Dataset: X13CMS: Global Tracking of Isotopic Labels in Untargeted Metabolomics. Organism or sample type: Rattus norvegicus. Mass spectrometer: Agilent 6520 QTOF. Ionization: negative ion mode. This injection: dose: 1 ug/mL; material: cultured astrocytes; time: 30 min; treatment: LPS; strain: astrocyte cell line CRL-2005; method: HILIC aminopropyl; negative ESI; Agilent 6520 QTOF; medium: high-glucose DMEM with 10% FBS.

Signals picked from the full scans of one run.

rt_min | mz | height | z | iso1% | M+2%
4.32 | 165.075 | 3.3e4 | 1 | 9 | -
4.34 | 181.070 | 1.3e5 | 1 | 8 | 2
4.34 | 121.049 | 1.2e5 | 1 | 5 | -
4.35 | 93.009 | 2.9e4 | 1 | 9 | -
4.37 | 279.230 | 1.0e4 | 1 | 24 | -
4.38 | 135.970 | 5.0e4 | - | - | -
4.38 | 243.059 | 2.4e4 | - | - | -
4.38 | 377.286 | 1.8e4 | - | - | -
4.45 | 144.991 | 1.2e4 | - | - | -
4.51 | 351.217 | 3.5e4 | 1 | 23 | -
4.54 | 255.231 | 1.6e6 | 1 | 18 | 2
4.66 | 253.214 | 2.9e4 | - | - | -
4.76 | 188.985 | 1.9e4 | 1 | 9 | -
4.85 | 241.214 | 2.1e4 | - | - | -
4.92 | 217.030 | 3.1e4 | - | - | -
4.93 | 153.015 | 2.8e4 | - | - | -
4.95 | 215.031 | 9.1e4 | - | - | -
5.05 | 241.072 | 1.8e4 | - | - | -
5.15 | 627.190 | 2.7e4 | 1 | 30 | -
5.17 | 447.129 | 4.7e4 | 1 | 22 | -
5.17 | 482.170 | 2.2e4 | 1 | 33 | -
5.20 | 227.199 | 4.3e4 | - | - | -
5.31 | 258.055 | 1.1e4 | - | - | -
5.37 | 256.057 | 3.1e4 | - | - | -
5.43 | 449.151 | 1.5e4 | - | - | -
5.56 | 151.060 | 6.8e4 | 1 | 7 | -
5.56 | 211.078 | 1.5e4 | - | - | -
5.68 | 283.076 | 2.8e4 | 1 | 14 | -
5.74 | 280.101 | 2.0e4 | - | - | -
5.84 | 182.072 | 3.9e4 | 1 | 20 | -
5.84 | 141.016 | 2.9e4 | - | - | -
5.88 | 181.068 | 5.5e5 | - | - | -
5.96 | 220.080 | 4.6e4 | 1 | 12 | -
5.96 | 367.062 | 1.1e4 | - | - | -
5.99 | 201.036 | 1.3e4 | - | - | -
6.04 | 400.142 | 2.8e4 | 1 | 23 | -
6.12 | 126.904 | 2.4e4 | - | - | -
6.13 | 261.056 | 2.4e4 | - | - | -
6.13 | 82.954 | 2.4e4 | - | - | -
6.21 | 321.077 | 2.0e4 | - | - | -
6.24 | 435.292 | 4.2e4 | 1 | 26 | -
6.24 | 381.098 | 3.2e4 | - | - | -
6.28 | 241.084 | 2.5e4 | - | - | -
6.38 | 463.322 | 2.4e4 | - | - | -
6.43 | 209.065 | 1.5e4 | - | - | -
6.46 | 225.060 | 3.2e4 | - | - | -
6.46 | 351.175 | 2.0e4 | - | - | -
6.46 | 102.027 | 1.6e4 | - | - | -
6.48 | 149.044 | 1.6e5 | - | - | -
6.51 | 101.024 | 3.3e5 | - | - | -
6.56 | 119.034 | 1.0e6 | - | - | -
6.56 | 107.034 | 1.3e5 | - | - | -
6.56 | 361.124 | 6.9e4 | - | - | -
6.57 | 113.024 | 4.4e5 | - | - | -
6.57 | 132.037 | 1.3e4 | - | - | -
6.59 | 89.024 | 1.9e6 | - | - | -
6.59 | 291.041 | 2.0e4 | - | - | -
6.60 | 71.014 | 3.2e5 | 1 | 4 | -
6.60 | 79.957 | 1.1e4 | - | - | -
6.63 | 143.034 | 3.6e5 | - | - | -
6.63 | 90.028 | 6.7e4 | - | - | -
6.63 | 87.009 | 6.3e4 | - | - | -
6.65 | 110.975 | 2.3e5 | - | - | -
6.65 | 131.034 | 1.8e5 | - | - | -
6.65 | 240.079 | 7.8e4 | - | - | -
6.67 | 335.105 | 1.2e4 | - | - | -
6.67 | 349.127 | 1.1e4 | - | - | -
6.68 | 168.065 | 2.8e5 | 1 | 9 | -
6.70 | 120.037 | 5.0e4 | - | - | -
6.70 | 150.051 | 2.1e4 | - | - | -
6.71 | 348.126 | 4.4e4 | - | - | -
6.71 | 144.037 | 2.7e4 | - | - | -
6.78 | 41.999 | 2.9e4 | - | - | -
6.81 | 337.088 | 1.0e5 | 1 | 14 | -
6.84 | 157.036 | 8.6e5 | 1 | 5 | -
6.84 | 207.011 | 1.0e4 | - | - | -
6.85 | 114.028 | 4.2e4 | - | - | -
6.90 | 517.091 | 2.1e4 | - | - | -
6.90 | 97.006 | 1.7e4 | - | - | -
7.10 | 539.136 | 1.1e4 | - | - | -
7.21 | 61.989 | 1.0e6 | - | - | -
7.21 | 242.050 | 6.8e5 | 1 | 8 | -
7.21 | 244.061 | 3.1e4 | - | - | -
7.34 | 129.055 | 5.4e5 | - | - | -
7.35 | 309.117 | 2.5e5 | - | - | -
7.35 | 283.161 | 1.8e4 | - | - | -
7.43 | 132.091 | 1.4e4 | - | - | -
7.43 | 163.049 | 1.2e4 | - | - | -
7.43 | 157.120 | 1.2e4 | - | - | -
7.46 | 212.088 | 1.2e4 | - | - | -
7.51 | 130.087 | 2.1e6 | 1 | 8 | -
7.53 | 310.148 | 5.9e6 | 1 | 15 | 4
7.53 | 249.061 | 1.5e4 | - | - | -
7.81 | 162.047 | 6.2e4 | - | - | -
7.87 | 85.029 | 3.8e4 | - | - | -
7.87 | 269.085 | 3.4e4 | - | - | -
7.87 | 334.092 | 1.1e4 | - | - | -
7.88 | 179.174 | 5.6e5 | - | - | -
7.88 | 513.150 | 1.4e5 | 1 | 27 | 10
7.88 | 95.013 | 2.5e4 | - | - | -
7.88 | 192.047 | 2.0e4 | - | - | -
7.88 | 91.029 | 1.4e4 | - | - | -
7.88 | 291.069 | 1.1e4 | - | - | -
7.90 | 115.039 | 8.8e4 | - | - | -
7.90 | 299.096 | 6.2e4 | - | - | -
7.90 | 295.101 | 4.7e4 | - | - | -
7.93 | 179.055 | 8.6e6 | 1 | 8 | -
7.93 | 359.117 | 1.6e6 | 1 | 14 | -
7.95 | 239.076 | 8.5e5 | - | - | -
7.95 | 125.023 | 2.3e4 | - | - | -
8.00 | 161.044 | 9.1e5 | - | - | -
8.00 | 349.158 | 1.2e4 | - | - | -
8.01 | 263.102 | 1.0e4 | - | - | -
8.09 | 321.079 | 2.2e4 | - | - | -
8.10 | 381.098 | 4.0e4 | - | - | -
8.10 | 261.057 | 2.4e4 | - | - | -
8.10 | 457.215 | 1.3e4 | - | - | -
8.12 | 326.143 | 1.1e4 | - | - | -
8.15 | 323.105 | 1.7e4 | - | - | -
8.15 | 277.153 | 1.0e4 | - | - | -
8.23 | 83.016 | 1.3e4 | - | - | -
8.26 | 487.172 | 2.2e6 | 1 | 26 | 9
8.26 | 423.231 | 2.7e4 | - | - | -
8.29 | 243.169 | 2.2e4 | - | - | -
8.34 | 229.130 | 4.0e4 | - | - | -
8.46 | 283.161 | 1.5e4 | - | - | -
8.48 | 163.016 | 1.3e4 | - | - | -
8.48 | 163.045 | 1.1e4 | - | - | -
8.57 | 212.088 | 1.6e4 | - | - | -
8.65 | 289.100 | 2.0e4 | - | - | -
8.68 | 333.089 | 3.5e5 | 1 | 19 | 7
8.73 | 514.154 | 1.3e4 | 1 | 50 | -
8.74 | 498.285 | 3.1e4 | - | - | -
8.74 | 509.154 | 1.3e4 | - | - | -
8.76 | 255.112 | 1.5e4 | - | - | -
8.78 | 307.110 | 1.4e6 | 1 | 18 | -
8.84 | 615.226 | 1.2e4 | 1 | 36 | -
8.95 | 494.169 | 2.4e4 | - | - | -
9.03 | 317.136 | 1.1e4 | - | - | -
9.20 | 344.133 | 2.1e6 | 1 | 18 | 4
9.28 | 371.057 | 1.5e5 | 1 | 22 | 8
9.36 | 261.982 | 1.2e4 | - | - | -
9.37 | 211.079 | 1.2e4 | - | - | -
9.40 | 260.979 | 1.5e5 | - | - | -
9.43 | 78.919 | 1.3e5 | - | - | -
9.45 | 258.980 | 1.5e5 | 1 | 7 | -
9.45 | 80.917 | 1.3e5 | - | - | -
9.45 | 329.186 | 2.8e4 | - | - | -
9.54 | 298.138 | 1.2e4 | - | - | -
9.56 | 296.133 | 3.9e5 | - | - | -
9.61 | 297.136 | 5.2e4 | - | - | -
9.65 | 366.114 | 2.2e4 | - | - | -
9.70 | 258.073 | 2.3e4 | - | - | -
9.71 | 147.044 | 4.4e4 | - | - | -
9.73 | 166.076 | 2.3e4 | - | - | -
9.73 | 352.133 | 2.2e4 | 1 | 22 | -
9.76 | 538.189 | 1.1e4 | 1 | 38 | -
9.78 | 351.130 | 1.0e5 | - | - | -
9.79 | 246.073 | 4.1e4 | - | - | -
9.82 | 164.071 | 2.4e6 | - | - | -
9.82 | 367.109 | 1.4e4 | 1 | 29 | -
9.89 | 165.074 | 2.5e5 | - | - | -
9.92 | 260.057 | 2.1e4 | - | - | -
9.93 | 376.143 | 1.9e4 | - | - | -
10.03 | 303.130 | 1.7e4 | 1 | 21 | -
10.04 | 215.101 | 1.7e4 | 1 | 15 | -
10.15 | 335.102 | 1.9e4 | 1 | 23 | 13
10.37 | 167.046 | 2.3e4 | - | - | -
10.43 | 139.984 | 2.1e4 | - | - | -
10.46 | 230.045 | 1.3e4 | 1 | 16 | -
10.51 | 255.130 | 1.6e4 | - | - | -
10.53 | 118.074 | 1.0e4 | - | - | -
10.56 | 198.076 | 1.4e4 | - | - | -
10.64 | 287.102 | 1.3e4 | - | - | -
10.68 | 116.071 | 1.6e6 | - | - | -
10.71 | 212.060 | 3.0e4 | - | - | -
10.76 | 328.105 | 3.7e5 | 1 | 14 | -
10.76 | 117.074 | 1.0e5 | - | - | -
10.81 | 330.105 | 2.6e4 | - | - | -
11.07 | 301.094 | 1.8e4 | - | - | -
11.12 | 131.061 | 1.5e4 | - | - | -
11.19 | 176.039 | 1.6e4 | - | - | -
11.22 | 150.040 | 3.1e4 | - | - | -
11.22 | 46.997 | 2.8e4 | - | - | -
11.23 | 148.043 | 6.4e5 | - | - | -
11.29 | 131.085 | 1.2e4 | - | - | -
11.34 | 374.120 | 1.5e4 | 1 | 23 | -
11.39 | 383.143 | 1.9e5 | 1 | 20 | -
11.42 | 356.131 | 3.8e4 | - | - | -
11.44 | 335.151 | 1.9e4 | - | - | -
11.44 | 131.058 | 1.6e4 | - | - | -
11.44 | 342.143 | 1.5e4 | - | - | -
11.48 | 429.153 | 2.2e4 | - | - | -
11.48 | 560.219 | 1.1e4 | 1 | 39 | -
11.51 | 407.169 | 1.9e4 | 1 | 29 | -
11.53 | 203.081 | 5.6e5 | - | - | -
11.54 | 372.127 | 8.9e4 | 1 | 19 | -
11.56 | 334.149 | 1.0e5 | - | - | -
11.56 | 465.217 | 2.7e4 | - | - | -
11.56 | 299.074 | 1.4e4 | 1 | 22 | -
11.57 | 192.065 | 3.2e5 | - | - | -
11.59 | 74.025 | 2.0e4 | - | - | -
11.61 | 135.030 | 1.0e5 | - | - | -
11.61 | 204.084 | 6.8e4 | 1 | 11 | -
11.64 | 193.065 | 4.2e4 | - | - | -
11.94 | 160.043 | 2.6e4 | - | - | -
11.95 | 207.068 | 3.0e4 | 1 | 16 | -
11.97 | 158.081 | 1.9e4 | - | - | -
12.03 | 256.234 | 1.9e4 | - | - | -
12.06 | 166.017 | 3.9e4 | - | - | -
12.08 | 235.072 | 1.3e4 | - | - | -
12.25 | 78.919 | 2.2e4 | - | - | -
12.28 | 152.001 | 2.6e4 | - | - | -
12.31 | 80.917 | 2.2e4 | - | - | -
12.40 | 242.174 | 3.1e4 | - | - | -
12.48 | 155.000 | 5.7e4 | - | - | -
12.48 | 175.042 | 2.7e4 | - | - | -
12.56 | 124.991 | 1.2e4 | - | - | -
12.64 | 94.980 | 4.9e4 | - | - | -
12.69 | 285.098 | 2.0e4 | - | - | -
12.72 | 283.111 | 5.8e4 | 1 | 13 | -
12.72 | 284.265 | 1.1e4 | 1 | 20 | -
12.75 | 112.985 | 3.1e4 | - | - | -
12.79 | 76.970 | 1.1e4 | - | - | -
12.81 | 261.129 | 3.0e4 | 1 | 13 | -
12.83 | 131.065 | 1.9e4 | - | - | -
12.83 | 178.050 | 1.8e4 | - | - | -
12.86 | 332.106 | 1.1e4 | - | - | -
13.04 | 188.020 | 1.6e4 | 1 | 9 | -
13.59 | 355.065 | 2.0e4 | - | - | -
13.61 | 559.243 | 1.5e4 | 1 | 25 | 39
13.61 | 879.337 | 1.1e4 | - | - | -
13.62 | 239.076 | 4.1e5 | 1 | 9 | 2
13.62 | 88.040 | 1.5e5 | - | - | -
13.62 | 617.201 | 1.2e4 | - | - | -
13.65 | 690.310 | 2.6e4 | - | - | -
13.67 | 215.031 | 5.4e5 | - | - | -
13.67 | 168.035 | 3.0e4 | - | - | -
13.67 | 299.103 | 1.6e4 | - | - | -
13.69 | 297.107 | 4.5e4 | - | - | -
13.72 | 217.029 | 1.8e5 | 1 | 7 | 2
13.72 | 216.035 | 3.7e4 | - | - | -
13.73 | 166.037 | 9.1e4 | - | - | -
13.75 | 357.062 | 1.3e4 | - | - | -
13.75 | 294.116 | 1.2e4 | - | - | -
13.78 | 418.109 | 1.5e4 | - | - | -
14.23 | 94.925 | 2.1e4 | - | - | -
14.33 | 114.055 | 9.3e4 | - | - | -
14.33 | 92.928 | 3.2e4 | - | - | -
14.37 | 96.970 | 1.9e4 | - | - | -
14.48 | 377.082 | 1.6e4 | - | - | -
14.50 | 221.052 | 1.9e4 | - | - | -
14.53 | 130.957 | 1.0e4 | - | - | -
14.55 | 247.039 | 5.3e4 | 1 | 14 | -
14.55 | 36.967 | 1.8e4 | - | - | -
14.56 | 34.970 | 4.1e4 | - | - | -
14.56 | 345.084 | 1.4e4 | - | - | -
14.58 | 343.086 | 3.3e4 | - | - | -
14.61 | 261.054 | 2.1e4 | 1 | 14 | -
14.73 | 132.011 | 1.2e4 | - | - | -
14.73 | 304.066 | 1.1e4 | - | - | -
14.80 | 125.009 | 2.4e4 | - | - | -
14.83 | 249.022 | 1.3e5 | 1 | 8 | 10
14.83 | 79.957 | 4.4e4 | - | - | -
14.83 | 521.028 | 1.4e4 | 1 | 16 | 23
14.84 | 126.003 | 3.4e4 | - | - | -
14.84 | 499.047 | 2.1e4 | - | - | -
14.86 | 124.007 | 7.2e5 | - | - | -
14.86 | 352.118 | 1.8e4 | 1 | 18 | 12
14.89 | 271.002 | 8.5e4 | 1 | 7 | 10
14.89 | 44.999 | 2.2e4 | - | - | -
14.89 | 417.997 | 1.4e4 | - | - | -
14.91 | 181.964 | 6.4e4 | 1 | 4 | 39
14.91 | 239.922 | 1.5e4 | - | - | -
14.91 | 328.960 | 1.5e4 | - | - | -
14.91 | 386.918 | 1.1e4 | - | - | -
14.91 | 241.920 | 1.0e4 | - | - | -
14.92 | 273.124 | 2.3e4 | 2 | 28 | -
14.94 | 92.928 | 6.2e4 | - | - | -
14.94 | 94.925 | 4.0e4 | - | - | -
14.95 | 102.956 | 1.5e4 | - | - | -
14.97 | 127.000 | 5.6e4 | 1 | 5 | -
14.97 | 99.006 | 1.5e4 | - | - | -
14.98 | 206.009 | 4.2e4 | 1 | 8 | 6
14.98 | 373.007 | 1.8e4 | - | - | -
14.98 | 291.005 | 1.6e4 | - | - | -
14.98 | 196.057 | 1.5e4 | - | - | -
14.98 | 181.008 | 1.4e4 | - | - | -
14.98 | 338.934 | 1.0e4 | - | - | -
15.00 | 455.010 | 1.4e4 | 1 | 15 | -
15.00 | 345.014 | 1.2e4 | - | - | -
15.02 | 537.012 | 1.3e4 | 1 | 20 | -
15.02 | 619.015 | 1.1e4 | 1 | 23 | -
15.09 | 656.991 | 1.1e4 | 1 | 22 | -
15.14 | 738.993 | 1.5e4 | - | - | -
15.20 | 820.994 | 1.3e4 | - | - | -
15.20 | 902.996 | 1.2e4 | - | - | -
15.33 | 984.998 | 1.1e4 | - | - | -
15.42 | 1018.993 | 1.7e4 | - | - | -
15.44 | 717.037 | 1.8e4 | - | - | -
15.45 | 961.532 | 1.1e4 | - | - | -
15.48 | 470.029 | 6.8e4 | - | - | -
15.48 | 553.033 | 2.1e4 | - | - | -
15.48 | 880.036 | 1.9e4 | - | - | -
15.50 | 1182.995 | 1.1e4 | - | - | -
15.52 | 920.028 | 1.7e4 | - | - | -
15.52 | 826.022 | 1.2e4 | - | - | -
15.53 | 142.019 | 8.2e4 | - | - | -
15.55 | 797.034 | 1.0e5 | - | - | -
15.55 | 716.035 | 6.1e4 | - | - | -
15.55 | 961.036 | 4.8e4 | 1 | 31 | -
15.55 | 1125.036 | 1.8e4 | - | - | -
15.55 | 471.031 | 1.7e4 | - | - | -
15.55 | 1084.029 | 1.2e4 | - | - | -
15.56 | 633.030 | 3.8e5 | - | - | -
15.56 | 388.026 | 6.2e4 | 1 | 25 | -
15.56 | 306.024 | 4.7e4 | - | - | -
15.56 | 1072.017 | 1.2e4 | - | - | -
15.56 | 1207.033 | 1.2e4 | - | - | -
15.58 | 223.019 | 3.1e5 | - | - | -
15.59 | 552.031 | 7.9e4 | - | - | -
15.59 | 1043.036 | 3.1e4 | 1 | 33 | -
15.59 | 838.021 | 1.2e4 | - | - | -
15.61 | 715.033 | 3.1e5 | - | - | -
15.61 | 1031.013 | 1.3e4 | - | - | -
15.62 | 387.024 | 5.8e5 | - | - | -
15.62 | 1002.030 | 1.7e4 | - | - | -
15.64 | 879.035 | 6.9e4 | - | - | -
15.66 | 949.012 | 1.5e4 | - | - | -
15.67 | 141.016 | 1.8e6 | - | - | -
15.67 | 305.021 | 5.4e5 | - | - | -
15.67 | 469.026 | 5.1e5 | - | - | -
15.67 | 143.021 | 1.8e4 | - | - | -
15.69 | 551.028 | 5.1e5 | - | - | -
15.70 | 634.033 | 6.7e4 | 1 | 27 | -
15.75 | 798.036 | 2.4e4 | - | - | -
15.80 | 990.017 | 1.6e4 | - | - | -
15.80 | 908.018 | 1.6e4 | - | - | -
15.92 | 867.010 | 1.4e4 | - | - | -
15.97 | 1100.994 | 1.4e4 | 1 | 61 | -
16.05 | 307.026 | 1.1e4 | - | - | -
16.22 | 224.022 | 2.2e4 | - | - | -
16.23 | 936.992 | 2.0e4 | - | - | -
16.44 | 498.052 | 1.5e4 | - | - | -
16.48 | 662.055 | 1.6e4 | 1 | 26 | -
16.50 | 744.049 | 1.5e4 | - | - | -
16.53 | 580.054 | 1.6e4 | 1 | 26 | -
16.53 | 416.049 | 1.5e4 | 1 | 21 | -
16.55 | 334.048 | 1.3e4 | - | - | -
16.56 | 170.042 | 2.6e4 | - | - | -
16.81 | 694.057 | 1.6e4 | - | - | -
16.84 | 426.072 | 1.1e4 | - | - | -
16.86 | 530.054 | 1.6e4 | 1 | 23 | -
16.89 | 181.068 | 1.0e4 | - | - | -
16.91 | 612.056 | 1.5e4 | 1 | 26 | -
16.92 | 448.053 | 1.6e4 | - | - | -
16.95 | 262.068 | 2.9e4 | - | - | -
16.97 | 776.059 | 1.1e4 | - | - | -
16.98 | 180.065 | 9.1e4 | - | - | -
16.98 | 366.051 | 1.3e4 | - | - | -
17.02 | 344.070 | 1.2e4 | - | - | -
17.05 | 780.023 | 1.1e4 | - | - | -
17.08 | 534.018 | 1.2e4 | - | - | -
17.11 | 698.021 | 1.2e4 | - | - | -
17.14 | 370.014 | 1.2e4 | - | - | -
17.19 | 616.020 | 1.4e4 | - | - | -
17.27 | 452.016 | 1.3e4 | - | - | -
17.42 | 854.991 | 2.6e4 | 1 | 39 | 39
17.53 | 773.992 | 1.1e4 | - | - | -
17.55 | 774.989 | 1.3e4 | - | - | -
17.55 | 912.948 | 1.1e4 | - | - | -
17.61 | 772.989 | 3.5e4 | - | - | -
17.72 | 609.990 | 1.2e4 | - | - | -
17.77 | 608.986 | 7.0e4 | - | - | -
17.77 | 690.988 | 5.9e4 | - | - | -
17.77 | 692.986 | 2.2e4 | - | - | -
17.81 | 750.946 | 1.4e4 | - | - | -
17.83 | 528.982 | 3.0e4 | 1 | 15 | -
17.83 | 830.947 | 1.5e4 | 1 | 50 | -
17.84 | 610.984 | 2.5e4 | 1 | 18 | -
17.88 | 832.946 | 1.1e4 | - | - | -
17.91 | 692.031 | 1.3e4 | - | - | -
17.92 | 526.984 | 8.5e4 | 1 | 15 | -
17.94 | 444.982 | 9.9e4 | 1 | 13 | 34
17.95 | 364.977 | 4.1e4 | - | - | -
17.95 | 748.945 | 1.8e4 | - | - | -
17.99 | 610.042 | 1.4e4 | - | - | -
18.00 | 668.945 | 1.7e4 | - | - | -
18.02 | 362.979 | 1.2e5 | 1 | 10 | -
18.02 | 666.944 | 2.4e4 | - | - | -
18.03 | 280.977 | 9.5e4 | 1 | 7 | 33
18.06 | 584.942 | 2.6e4 | - | - | -
18.08 | 586.942 | 1.7e4 | - | - | -
18.17 | 422.935 | 2.0e4 | 1 | 11 | 20
18.17 | 200.971 | 1.4e4 | - | - | -
18.19 | 502.940 | 2.5e4 | - | - | -
18.19 | 504.940 | 1.7e4 | - | - | -
18.22 | 116.972 | 3.2e5 | - | - | -
18.22 | 726.903 | 1.0e4 | - | - | -
18.25 | 338.935 | 3.7e4 | - | - | -
